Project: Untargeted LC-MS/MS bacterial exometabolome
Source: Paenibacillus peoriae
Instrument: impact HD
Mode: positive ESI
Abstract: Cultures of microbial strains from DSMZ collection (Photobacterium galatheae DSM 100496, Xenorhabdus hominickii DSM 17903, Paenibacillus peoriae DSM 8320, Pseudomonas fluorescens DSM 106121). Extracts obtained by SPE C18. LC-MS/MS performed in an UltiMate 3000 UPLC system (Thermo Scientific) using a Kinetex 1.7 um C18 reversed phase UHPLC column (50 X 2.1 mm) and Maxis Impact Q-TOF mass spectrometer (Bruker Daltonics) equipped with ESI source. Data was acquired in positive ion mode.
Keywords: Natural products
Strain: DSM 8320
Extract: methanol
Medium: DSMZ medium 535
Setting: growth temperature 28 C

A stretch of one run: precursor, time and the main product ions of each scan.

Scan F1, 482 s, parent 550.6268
[550.626]=1000
[298.327]=25
[299.338]=19
[181.054]=17
[490.287]=14
[387.153]=14
[548.364]=13
[303.112]=12
[361.221]=11
[377.233]=11
[104.948]=11
[184.860]=11
[275.118]=11
[172.950]=10
[233.091]=10
[361.926]=10
[407.232]=10
[223.076]=10
[237.088]=10
[547.404]=10
[495.291]=9

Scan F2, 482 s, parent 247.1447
[124.048]=1000
[148.052]=264
[166.974]=132
[125.049]=125
[165.081]=108
[184.865]=87
[149.055]=78
[189.084]=72
[104.949]=54

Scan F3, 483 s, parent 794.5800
[794.581]=1000
[524.315]=97
[552.349]=54
[525.318]=33
[553.357]=17
[226.046]=14
[186.046]=11
[138.016]=11
[168.037]=10
[104.947]=7
[144.032]=6
[126.017]=6
[204.061]=6

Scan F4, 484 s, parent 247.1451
[124.048]=1000
[148.055]=147
[165.084]=115
[166.976]=102
[162.966]=54
[107.017]=50

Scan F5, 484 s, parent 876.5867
[794.581]=1000
[795.586]=465
[796.588]=127

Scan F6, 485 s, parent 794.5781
[794.578]=1000
[524.316]=105
[552.346]=50
[525.318]=34
[553.353]=21
[138.017]=21
[226.043]=17
[186.046]=13
[126.015]=9
[144.029]=9
[168.033]=9
[526.320]=6
[204.057]=6
[284.093]=6
[591.494]=6
[554.352]=5

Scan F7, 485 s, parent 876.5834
[794.580]=1000
[795.584]=461
[796.588]=103
[217.078]=47

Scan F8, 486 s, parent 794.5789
[794.579]=1000
[524.315]=105
[552.347]=63
[525.322]=26
[138.017]=25
[553.351]=23
[186.048]=15
[226.043]=14
[168.033]=12
[526.321]=9
[204.061]=9
[284.093]=7
[126.014]=6

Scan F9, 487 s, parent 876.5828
[794.579]=1000
[795.583]=520
[796.585]=121
[524.320]=61
[797.583]=50
[217.079]=45

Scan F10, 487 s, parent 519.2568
[519.257]=1000
[104.949]=33
[517.285]=28
[437.195]=17
[186.967]=15
[295.112]=15
[123.002]=15
[461.315]=15
[517.218]=14
[335.163]=14
[195.071]=12
[209.049]=12
[290.078]=12
[516.376]=12
[459.330]=12
[293.152]=11
[367.171]=11
[188.991]=11
[323.135]=11
[379.177]=11
[223.072]=11

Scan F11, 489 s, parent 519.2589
[519.258]=1000
[175.005]=33
[517.350]=31
[123.002]=31
[517.379]=29
[104.950]=26
[186.966]=26
[437.193]=21
[204.039]=18
[184.856]=18
[197.051]=17
[517.435]=17
[517.254]=17
[438.201]=15
[223.077]=14
[517.289]=14
[235.108]=14
[237.084]=14
[357.141]=14
[163.040]=13
[263.142]=13
[233.085]=13

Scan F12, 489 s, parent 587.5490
[587.549]=1000
[585.447]=212
[519.258]=33
[585.529]=25
[184.862]=22
[329.150]=21
[529.386]=21
[172.949]=20
[211.067]=17
[520.269]=17
[237.086]=17
[253.089]=16
[132.950]=16
[565.908]=16
[175.007]=16
[295.132]=16
[403.235]=15
[176.033]=15
[179.041]=14
[259.074]=14
[318.907]=14
[191.035]=14

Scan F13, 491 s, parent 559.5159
[559.516]=1000
[519.264]=114
[557.494]=91
[186.966]=70
[295.140]=57
[557.427]=50
[132.949]=43
[184.862]=40
[177.061]=39
[179.036]=39
[104.949]=36
[501.381]=36
[237.093]=33
[239.104]=31
[313.151]=31
[473.398]=31
[305.154]=30
[121.995]=29
[357.131]=29
[219.075]=28
[557.289]=27
[147.969]=27

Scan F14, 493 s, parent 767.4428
[685.438]=1000
[686.444]=428
[102.084]=128
[687.446]=87
[765.411]=42

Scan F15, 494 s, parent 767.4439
[685.438]=1000
[686.443]=459
[102.084]=108
[687.444]=101

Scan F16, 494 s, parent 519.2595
[519.257]=1000
[104.949]=43
[517.379]=41
[437.183]=27
[343.216]=20
[184.860]=19
[166.974]=18
[517.344]=18
[517.304]=18
[517.461]=17
[132.952]=16
[373.182]=15
[204.961]=15
[249.089]=15
[435.203]=15
[223.944]=14
[437.247]=14
[209.051]=14
[235.108]=14
[268.976]=13
[291.104]=13
[237.081]=13

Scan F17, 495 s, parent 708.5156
[607.393]=1000
[551.328]=979
[663.456]=908
[495.262]=668
[608.396]=503
[552.326]=370
[664.456]=325
[609.391]=122
[496.265]=120
[665.469]=78
[439.193]=66
[553.331]=49
[705.434]=42
[708.509]=41
[564.465]=40

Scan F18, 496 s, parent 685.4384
[685.438]=1000

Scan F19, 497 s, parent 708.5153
[607.390]=1000
[663.457]=870
[551.328]=833
[495.261]=613
[608.395]=377
[552.332]=344
[664.457]=337
[496.263]=156
[439.200]=92
[553.337]=87
[609.404]=87
[665.470]=73
[563.459]=62

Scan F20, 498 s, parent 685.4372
[685.437]=1000

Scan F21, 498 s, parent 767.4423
[685.437]=1000
[686.440]=501
[687.445]=104
[102.083]=74

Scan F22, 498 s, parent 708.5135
[607.391]=1000
[551.325]=946
[495.261]=720
[663.455]=655
[608.393]=370
[552.330]=362
[664.460]=339
[496.266]=215
[439.195]=151
[563.466]=105
[665.461]=87
[609.391]=82
[497.265]=58
[553.340]=42

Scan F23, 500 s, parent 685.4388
[685.439]=1000

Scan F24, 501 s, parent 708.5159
[607.391]=1000
[551.326]=859
[495.263]=843
[663.456]=841
[608.395]=625
[552.329]=419
[664.458]=326
[496.266]=206
[439.194]=122
[609.400]=108
[665.466]=82
[563.472]=66
[564.466]=56
[553.336]=48
[497.271]=40

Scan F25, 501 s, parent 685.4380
[685.438]=1000

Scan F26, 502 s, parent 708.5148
[607.392]=1000
[551.327]=792
[495.260]=639
[663.455]=577
[608.399]=381
[664.458]=366
[552.333]=335
[496.263]=282
[665.461]=103
[439.199]=100
[609.399]=83
[497.261]=56
[563.469]=49
[553.331]=49
[564.469]=47
[440.200]=42
[307.142]=42
[565.471]=41

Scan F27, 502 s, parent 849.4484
[685.438]=1000
[686.441]=458
[687.447]=105
[186.968]=41

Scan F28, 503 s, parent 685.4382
[685.438]=1000

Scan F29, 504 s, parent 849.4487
[685.437]=1000
[686.440]=454
[687.444]=106
[186.967]=51
[104.948]=44

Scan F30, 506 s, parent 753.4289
[685.439]=1000
[686.441]=439
[88.065]=136
[687.443]=111
[663.451]=44

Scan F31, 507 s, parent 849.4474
[685.436]=1000
[686.441]=435
[687.444]=107
[104.949]=50
[186.967]=43

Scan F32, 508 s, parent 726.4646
[685.438]=1000
[686.441]=490
[687.445]=113

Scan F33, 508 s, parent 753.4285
[685.439]=1000
[686.439]=470
[88.064]=192
[687.442]=96
[663.455]=46

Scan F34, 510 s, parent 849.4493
[685.438]=1000
[686.442]=516
[687.445]=120
[186.965]=58

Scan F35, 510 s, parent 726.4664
[685.439]=1000
[686.442]=490
[687.446]=113

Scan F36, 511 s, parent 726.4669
[685.439]=1000
[686.442]=482
[687.446]=108

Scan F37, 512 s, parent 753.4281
[685.440]=1000
[686.443]=417
[88.064]=222
[687.444]=102
[607.397]=59
[551.321]=46

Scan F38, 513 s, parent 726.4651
[685.439]=1000
[686.443]=487
[687.446]=111

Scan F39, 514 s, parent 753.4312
[685.437]=1000
[686.444]=490
[88.065]=169
[687.441]=84
[663.463]=76
[607.393]=48

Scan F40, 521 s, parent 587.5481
[587.547]=1000
[585.534]=108
[585.402]=39
[283.100]=37
[585.469]=34
[520.255]=32
[181.055]=31
[519.259]=31
[104.950]=29
[509.031]=28
[565.914]=28
[123.002]=26
[176.037]=25
[507.282]=25
[196.964]=25
[307.135]=24
[337.096]=24
[137.025]=23
[513.277]=23
[529.451]=22

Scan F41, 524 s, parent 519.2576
[519.257]=1000
[517.358]=37
[183.036]=29
[123.003]=25
[517.291]=21
[71.932]=21
[191.070]=20
[173.050]=19
[196.964]=19
[517.246]=18
[435.188]=18
[461.209]=18
[319.214]=17
[235.105]=16
[517.482]=16
[186.964]=16

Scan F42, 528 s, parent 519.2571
[519.256]=1000
[517.362]=88
[123.001]=58
[517.302]=36
[459.332]=32
[463.215]=31
[176.036]=30
[517.250]=29
[516.443]=27
[197.051]=26
[137.020]=25
[265.118]=20
[223.065]=20
[143.009]=20
[163.038]=19
[179.076]=19
[462.322]=19
[104.950]=18
[255.104]=18
[169.022]=17
[339.197]=17
[303.102]=17

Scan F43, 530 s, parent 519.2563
[519.258]=1000
[517.360]=33
[459.338]=26
[196.967]=23
[181.055]=23
[291.135]=22
[305.193]=22
[294.168]=21
[175.002]=21
[347.242]=20
[517.273]=19
[371.198]=19
[123.002]=19
[375.167]=18
[295.099]=18
[197.052]=18
[193.053]=17
[350.170]=17
[517.327]=16
[445.324]=16
[177.056]=16
[249.123]=16

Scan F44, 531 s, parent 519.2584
[519.257]=1000
[517.377]=54
[517.316]=44
[209.053]=38
[123.002]=35
[463.254]=31
[181.053]=30
[291.142]=27
[517.420]=25
[517.277]=25
[249.088]=21
[333.154]=20
[517.540]=20
[459.344]=19
[461.287]=19
[461.223]=19
[255.103]=19
[251.068]=18
[435.251]=18
[104.949]=17
[217.068]=17

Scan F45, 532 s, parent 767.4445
[685.438]=1000
[686.440]=439
[102.084]=166
[687.442]=110
[765.422]=80
[104.949]=72
[104.063]=61
[591.491]=59
[123.001]=58

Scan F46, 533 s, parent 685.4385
[685.438]=1000

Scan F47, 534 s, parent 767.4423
[685.438]=1000
[686.444]=482
[591.494]=196
[687.445]=177
[102.084]=134
[592.496]=112
[104.063]=45

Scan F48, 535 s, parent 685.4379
[685.438]=1000

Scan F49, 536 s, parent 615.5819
[615.582]=1000
[123.003]=32
[613.336]=32
[177.060]=28
[295.136]=26
[613.293]=26
[613.559]=23
[559.504]=22
[146.967]=22
[251.105]=21
[181.050]=21
[243.038]=19
[313.147]=19
[329.154]=18
[411.215]=17
[104.950]=17
[349.178]=17
[427.227]=17
[613.508]=16

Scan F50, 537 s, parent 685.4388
[685.439]=1000

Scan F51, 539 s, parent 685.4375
[685.438]=1000
[519.254]=6

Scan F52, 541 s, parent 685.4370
[685.437]=1000
[519.260]=6

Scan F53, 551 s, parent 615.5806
[615.579]=1000
[184.864]=42
[186.968]=27
[613.336]=22
[104.950]=21
[371.144]=20
[346.772]=19
[367.174]=18
[185.859]=16
[613.445]=15
[509.862]=15
[205.017]=15
[308.863]=15
[175.003]=14

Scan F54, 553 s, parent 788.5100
[266.020]=1000
[788.512]=122
[248.008]=121
[523.471]=102
[267.021]=66

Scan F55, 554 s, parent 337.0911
[107.016]=1000
[148.054]=684
[184.859]=620
[230.114]=548
[337.089]=507
[255.122]=464
[124.052]=401
[186.926]=392
[186.859]=371
[277.155]=346
[104.947]=291
[213.086]=291

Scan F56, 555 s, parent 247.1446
[124.048]=1000
[148.050]=307
[165.082]=111
[80.899]=77
[107.019]=76
[125.052]=72
[184.858]=61
[107.924]=50
[104.949]=48
[189.082]=40

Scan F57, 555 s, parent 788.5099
[266.020]=1000
[248.008]=144
[788.508]=144
[267.022]=97
[523.469]=93

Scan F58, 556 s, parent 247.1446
[124.047]=1000
[148.051]=338
[165.080]=101
[107.018]=69
[83.013]=59
[125.052]=46

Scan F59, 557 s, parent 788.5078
[266.020]=1000
[788.510]=282
[184.045]=141
[256.798]=125
[523.471]=110
[267.019]=107
[248.008]=96
[695.452]=89
[694.453]=86
[302.787]=72
[254.800]=68
[258.799]=59
[545.450]=51
[591.495]=43

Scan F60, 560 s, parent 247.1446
[124.047]=1000
[148.052]=291
[165.080]=107
[107.018]=94
[125.050]=54
[80.899]=54
[104.948]=47
[82.896]=43

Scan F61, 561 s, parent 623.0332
[228.960]=1000
[214.943]=130
[186.966]=85
[268.979]=79
[392.980]=58
[104.949]=54
[623.035]=46
[229.964]=42
[378.963]=42

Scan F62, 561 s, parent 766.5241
[228.960]=1000
[268.979]=529
[352.961]=287
[270.952]=269
[188.940]=260
[186.966]=214
[392.979]=192
[434.971]=173
[519.256]=158
[254.963]=154
[214.941]=147
[104.949]=135
[244.932]=91
[378.961]=79
[269.982]=66
[230.934]=64
[523.462]=62
[450.946]=62
[229.963]=54
[435.981]=54
[474.986]=51
[350.984]=48

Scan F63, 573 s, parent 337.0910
[110.029]=1000
[244.144]=344
[337.093]=211
[104.950]=203
[84.033]=198
[129.063]=196
[120.041]=195
[70.013]=164
[147.078]=163
[130.047]=135
[266.139]=101
[205.072]=86
[288.896]=79
[139.087]=77
[104.010]=76
[246.884]=71
[274.958]=68
[155.058]=67
[245.146]=66
[292.970]=62
[226.126]=60
[176.089]=58
